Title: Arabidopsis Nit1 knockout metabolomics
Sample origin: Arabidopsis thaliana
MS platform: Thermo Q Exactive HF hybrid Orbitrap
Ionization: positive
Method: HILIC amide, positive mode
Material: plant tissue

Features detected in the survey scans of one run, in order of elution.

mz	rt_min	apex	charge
92.037	0.73	1.1e6	-
163.133	0.74	2.2e6	-
118.065	0.75	1.8e6	-
61.040	0.76	1.5e6	-
130.050	0.76	1.0e6	-
130.050	0.78	1.2e6	-
118.065	0.79	1.7e6	-
146.064	0.82	3.6e6	-
88.076	0.83	3.6e6	-
647.460	0.86	1.9e6	1
708.513	0.86	1.1e6	1
610.185	0.86	1.0e6	1
680.481	0.86	6.7e6	1
118.065	0.86	1.8e6	-
518.370	0.88	1.2e6	-
403.233	0.89	3.1e6	1
554.177	0.89	1.4e6	1
92.037	0.89	1.2e6	-
391.285	0.89	1.1e6	1
371.102	0.89	1.0e6	1
149.024	0.90	5.7e6	1
205.086	0.90	1.8e6	1
364.270	0.90	1.6e6	-
229.180	0.91	2.0e6	1
267.172	0.92	2.0e6	-
160.076	0.93	7.4e6	1
338.342	0.94	4.9e6	1
235.148	0.94	1.9e6	1
277.129	0.94	1.2e6	-
254.212	0.94	1.0e6	1
244.191	0.95	8.8e6	1
187.127	0.95	5.2e6	-
208.170	0.95	3.8e6	1
209.154	0.95	2.5e6	1
95.049	0.95	1.4e6	-
209.178	0.95	1.3e6	-
211.133	0.95	1.2e6	1
191.143	0.95	1.2e6	-
408.309	0.95	1.1e6	1
424.283	0.95	1.1e6	1
247.227	0.96	5.9e6	1
354.337	0.96	5.4e6	1
264.254	0.96	3.9e6	1
158.154	0.96	3.9e6	1
237.070	0.96	3.8e6	1
144.982	0.96	3.2e6	-
202.144	0.96	2.6e6	1
167.107	0.96	1.9e6	1
216.123	0.96	1.9e6	1
118.065	0.96	1.8e6	-
146.981	0.96	1.5e6	-
185.118	0.96	1.4e6	-
336.327	0.96	1.3e6	1
223.054	0.96	1.3e6	-
192.139	0.96	1.2e6	-
220.097	0.96	1.1e6	-
153.091	0.96	1.1e6	1
198.149	0.96	1.0e6	-
176.071	0.96	3.9e6	1
239.128	0.96	2.5e6	1
163.076	0.96	1.4e6	-
153.102	0.96	1.4e6	-
308.280	0.96	1.3e6	-
217.107	0.97	4.5e6	1
234.134	0.97	2.4e6	-
332.280	0.97	2.0e6	1
169.086	0.97	2.0e6	-
130.065	0.97	1.3e6	-
205.098	0.98	7.6e6	1
183.078	0.98	1.3e6	-
202.108	0.99	1.9e6	-
235.154	0.99	1.8e6	1
101.060	0.99	1.0e6	-
121.076	1.00	1.5e6	-
127.087	1.00	1.5e6	-
422.375	1.00	9.8e5	1
201.066	1.00	2.9e6	1
256.227	1.00	1.7e6	-
305.096	1.00	9.7e5	-
224.186	1.01	3.2e6	1
257.223	1.01	2.2e6	1
225.978	1.01	1.6e6	-
258.134	1.01	1.3e6	-
131.107	1.01	1.3e6	-
116.053	1.01	1.1e6	-
109.101	1.01	1.0e6	-
184.133	1.02	2.1e6	-
201.048	1.02	1.9e6	-
149.060	1.02	1.6e6	1
211.097	1.02	1.3e6	-
180.160	1.03	6.8e6	1
279.156	1.03	2.6e6	-
118.065	1.03	2.0e6	-
432.239	1.03	1.6e6	1
250.178	1.03	1.6e6	-
256.080	1.03	1.5e6	-
225.196	1.03	1.3e6	-
211.170	1.03	1.1e6	-
138.055	1.03	1.0e6	-
272.054	1.03	1.0e6	-
415.212	1.03	9.7e5	1
467.190	1.03	2.8e6	-
273.124	1.03	1.6e6	1
170.100	1.03	1.3e6	-
204.142	1.04	3.3e6	1
239.128	1.04	2.5e6	1
187.115	1.04	2.1e6	-
256.155	1.04	1.5e6	-
259.108	1.05	4.7e6	1
107.070	1.05	3.2e6	1
89.060	1.05	2.6e6	-
191.128	1.05	1.3e6	-
218.139	1.06	6.2e6	1
176.071	1.06	1.5e6	-
243.996	1.06	1.5e6	-
360.146	1.06	1.3e6	-
201.112	1.06	1.2e6	-
216.142	1.06	1.1e6	-
87.081	1.06	1.0e6	-
200.165	1.06	4.9e6	1
190.126	1.06	1.2e6	-
173.165	1.07	2.8e6	-
172.097	1.07	1.6e6	-
372.348	1.07	1.4e6	1
235.137	1.07	1.4e6	-
309.228	1.07	1.2e6	-
142.123	1.07	1.1e6	1
247.184	1.08	2.7e6	1
224.108	1.08	2.5e6	1
138.128	1.08	2.1e6	-
240.082	1.08	1.5e6	-
193.051	1.09	1.8e6	-
237.109	1.09	1.5e6	-
186.149	1.09	1.4e6	-
128.053	1.09	5.3e6	-
102.128	1.09	4.0e6	-
471.380	1.09	2.8e6	1
242.175	1.09	1.9e6	-
133.068	1.09	1.0e6	-
135.102	1.10	3.4e6	-
111.092	1.10	1.7e6	-
130.065	1.10	1.3e6	-
222.113	1.10	1.3e6	-
131.061	1.10	1.1e6	-
160.076	1.10	1.1e6	-
369.080	1.10	1.0e6	-
115.041	1.11	8.8e6	-
179.035	1.11	8.2e6	1
71.990	1.11	5.3e6	-
223.094	1.11	3.4e6	1
118.069	1.11	2.5e6	-
98.060	1.11	2.3e6	-
182.027	1.11	1.7e6	-
115.037	1.11	1.3e6	-
200.018	1.11	2.1e6	-
195.063	1.11	1.1e6	-
164.020	1.12	6.7e6	1
172.133	1.12	3.2e6	1
607.292	1.12	1.3e6	-
105.037	1.12	1.0e6	-
118.032	1.13	2.4e6	-
122.071	1.13	1.7e6	-
145.097	1.13	1.3e6	-
108.056	1.13	1.3e6	-
80.050	1.14	5.9e6	1
180.069	1.14	4.0e6	1
159.113	1.14	2.8e6	-
144.048	1.14	2.2e6	-
111.117	1.14	2.1e6	-
258.011	1.14	1.6e6	-
88.076	1.14	4.3e6	-
103.058	1.14	4.1e6	1
144.982	1.14	2.7e6	-
230.212	1.14	2.0e6	-
148.079	1.14	1.4e6	-
237.170	1.15	1.5e6	1
158.118	1.15	1.0e6	-
103.076	1.16	3.5e6	1
89.060	1.16	2.6e6	-
122.089	1.16	2.1e6	1
260.059	1.16	1.9e6	1
184.134	1.16	1.6e6	1
128.107	1.16	1.0e6	-
138.113	1.16	8.5e6	1
210.170	1.16	2.9e6	1
117.091	1.16	1.1e6	-
177.095	1.17	1.5e6	1
252.018	1.17	1.1e6	-
97.076	1.18	3.0e6	1
244.191	1.18	2.8e6	-
165.112	1.18	2.2e6	-
96.081	1.18	2.0e6	-
146.980	1.18	1.1e6	-
205.137	1.19	3.6e6	-
161.079	1.19	2.6e6	1
154.123	1.19	1.5e6	-
115.058	1.19	1.5e6	-
198.035	1.19	1.3e6	-
182.061	1.19	1.3e6	-
186.113	1.19	1.3e6	-
177.106	1.19	9.7e5	-
88.076	1.19	6.8e6	1
126.092	1.19	3.1e6	-
179.074	1.20	8.8e6	-
416.066	1.20	8.7e6	1
418.081	1.20	3.6e6	-
254.212	1.20	3.1e6	-
147.047	1.20	2.9e6	-
321.167	1.20	1.7e6	-
272.222	1.21	8.4e6	1
158.096	1.21	4.5e6	-
92.037	1.21	1.5e6	-
191.121	1.21	5.5e6	1
184.020	1.21	4.3e6	-
221.092	1.21	3.5e6	-
63.998	1.22	2.5e6	-
82.065	1.22	2.5e6	-
85.011	1.22	2.0e6	-
219.105	1.22	1.9e6	-
81.034	1.22	1.6e6	-
75.026	1.22	1.5e6	-
117.037	1.22	1.5e6	-
65.006	1.22	1.4e6	-
147.061	1.23	5.0e6	-
245.132	1.23	3.5e6	-
148.221	1.23	1.0e6	-
145.121	1.23	1.0e6	-
149.074	1.23	4.5e6	-
146.550	1.23	1.9e6	-
145.579	1.23	1.8e6	-
210.062	1.24	1.3e6	-
334.071	1.25	2.1e6	-
237.087	1.25	1.2e6	-
223.154	1.25	1.1e6	-
130.065	1.26	4.0e6	-
157.084	1.26	2.0e6	-
160.076	1.26	6.1e6	1
152.128	1.26	5.7e6	-
135.102	1.26	5.3e6	1
117.091	1.26	2.3e6	-
179.128	1.26	1.2e6	-
792.563	1.27	2.5e6	1
118.065	1.27	2.0e6	-
400.124	1.27	1.1e6	-
266.173	1.28	5.5e6	1
289.249	1.28	3.0e6	1
487.375	1.28	2.6e6	1
282.147	1.28	2.2e6	1
180.175	1.28	2.1e6	-
61.046	1.28	1.8e6	-
208.170	1.28	1.8e6	-
61.047	1.28	1.3e6	-
585.452	1.28	2.2e6	1
103.087	1.28	1.1e6	-
149.063	1.29	3.2e6	1
102.055	1.29	1.8e6	-
227.176	1.30	6.2e6	1
104.071	1.30	2.9e6	-
74.060	1.30	2.8e6	-
139.087	1.30	1.4e6	1
142.086	1.30	1.2e6	-
236.114	1.31	1.7e6	-
172.097	1.31	1.6e6	1
191.082	1.31	1.5e6	-
268.131	1.32	1.4e6	-
142.086	1.32	3.9e6	1
252.157	1.32	2.6e6	-
102.055	1.32	2.5e6	-
275.233	1.32	9.9e5	-
200.128	1.33	5.1e6	-
366.077	1.34	2.8e6	-
364.061	1.34	1.2e6	-
453.369	1.35	8.7e6	1
250.003	1.35	6.3e6	-
264.030	1.35	2.7e6	-
135.048	1.35	2.0e6	-
282.029	1.35	1.9e6	-
243.123	1.35	1.1e6	-
262.165	1.35	1.0e6	-
530.188	1.35	4.3e6	-
258.170	1.35	3.8e6	-
237.087	1.35	3.7e6	1
279.120	1.35	3.7e6	-
193.126	1.35	3.6e6	-
114.055	1.35	3.1e6	-
130.065	1.35	3.0e6	-
252.073	1.35	3.0e6	-
184.133	1.35	2.9e6	-
209.081	1.35	2.3e6	-
439.354	1.35	2.1e6	-
118.065	1.35	2.0e6	-
224.023	1.35	2.0e6	-
202.144	1.35	1.8e6	-
153.091	1.35	1.7e6	-
125.096	1.35	1.7e6	-
125.071	1.35	1.3e6	-
129.102	1.35	1.2e6	-
243.087	1.35	1.1e6	-
158.093	1.35	1.1e6	-
203.110	1.35	1.0e6	-
245.139	1.35	1.0e6	-
425.338	1.35	9.7e5	-
294.029	1.36	5.9e6	-
142.123	1.36	5.2e6	-
335.161	1.36	4.5e6	1
180.069	1.36	4.1e6	-
178.036	1.36	3.1e6	1
124.112	1.36	2.6e6	-
130.086	1.36	2.0e6	-
212.023	1.36	1.8e6	-
152.107	1.36	1.7e6	-
137.060	1.36	1.3e6	-
397.307	1.36	1.2e6	-
236.023	1.36	1.2e6	-
252.018	1.36	1.2e6	-
107.086	1.36	1.1e6	-
402.140	1.36	1.1e6	-
182.081	1.36	1.1e6	-
189.095	1.36	1.0e6	-
333.134	1.36	9.9e5	-
438.176	1.36	9.7e5	-
321.148	1.37	6.0e6	-
156.102	1.37	5.8e6	-
86.060	1.37	4.7e6	-
251.089	1.37	4.4e6	-
191.085	1.37	4.0e6	-
174.113	1.37	3.5e6	1
97.040	1.37	3.0e6	-
116.071	1.37	1.6e6	-
128.107	1.37	1.4e6	-
111.055	1.37	1.3e6	-
139.076	1.37	1.3e6	-
195.992	1.37	1.2e6	-
303.137	1.37	1.1e6	-
573.489	1.37	5.4e6	1
130.050	1.37	5.3e6	-
762.528	1.37	5.0e6	1
102.128	1.37	4.5e6	-
575.504	1.37	2.8e6	1
194.067	1.37	2.5e6	-
579.536	1.37	2.4e6	1
146.980	1.37	2.2e6	-
764.544	1.37	2.2e6	1
743.487	1.37	2.1e6	1
112.039	1.37	1.6e6	-
745.502	1.37	1.4e6	1
577.520	1.37	1.0e6	1
176.074	1.37	9.8e5	-
207.066	1.38	6.1e6	1
192.077	1.38	3.5e6	-
229.071	1.38	3.4e6	-
593.187	1.38	3.3e6	1
264.108	1.38	2.4e6	-
549.489	1.38	1.9e6	1
63.907	1.38	1.6e6	-
351.108	1.38	1.5e6	1
768.576	1.38	1.3e6	1
147.044	1.38	1.1e6	-
60.045	1.38	1.1e6	-
225.076	1.38	1.1e6	-
91.054	1.38	1.1e6	-
239.149	1.39	9.1e6	1
212.150	1.39	7.1e6	1
256.176	1.39	6.3e6	1
133.086	1.39	1.2e6	-
84.045	1.39	8.1e6	1
300.202	1.39	7.1e6	1
374.145	1.39	2.8e6	1
130.159	1.39	2.4e6	1
283.175	1.39	1.7e6	1
242.175	1.39	1.5e6	1
260.186	1.39	1.5e6	1
344.229	1.40	7.0e6	1
102.128	1.40	5.2e6	-
524.177	1.40	2.6e6	1
146.981	1.40	2.5e6	1
144.982	1.41	5.8e6	-
388.255	1.41	4.5e6	1
332.332	1.41	1.8e6	1
164.074	1.41	1.2e6	-
146.064	1.42	7.8e6	-
279.138	1.42	7.5e6	1
149.075	1.42	5.3e6	1
258.073	1.42	3.8e6	1
261.127	1.42	2.0e6	1
125.071	1.42	1.8e6	1
176.071	1.42	1.3e6	-
301.120	1.42	1.0e6	1
432.281	1.42	2.3e6	1
72.045	1.42	1.4e6	-
191.082	1.43	8.8e6	1
89.060	1.43	2.2e6	1
118.065	1.43	2.0e6	-
133.086	1.43	1.3e6	-
213.064	1.43	1.0e6	1
181.097	1.44	1.8e6	1
173.079	1.44	1.5e6	-
128.071	1.44	1.5e6	-
476.307	1.44	1.3e6	1
189.053	1.44	1.2e6	-
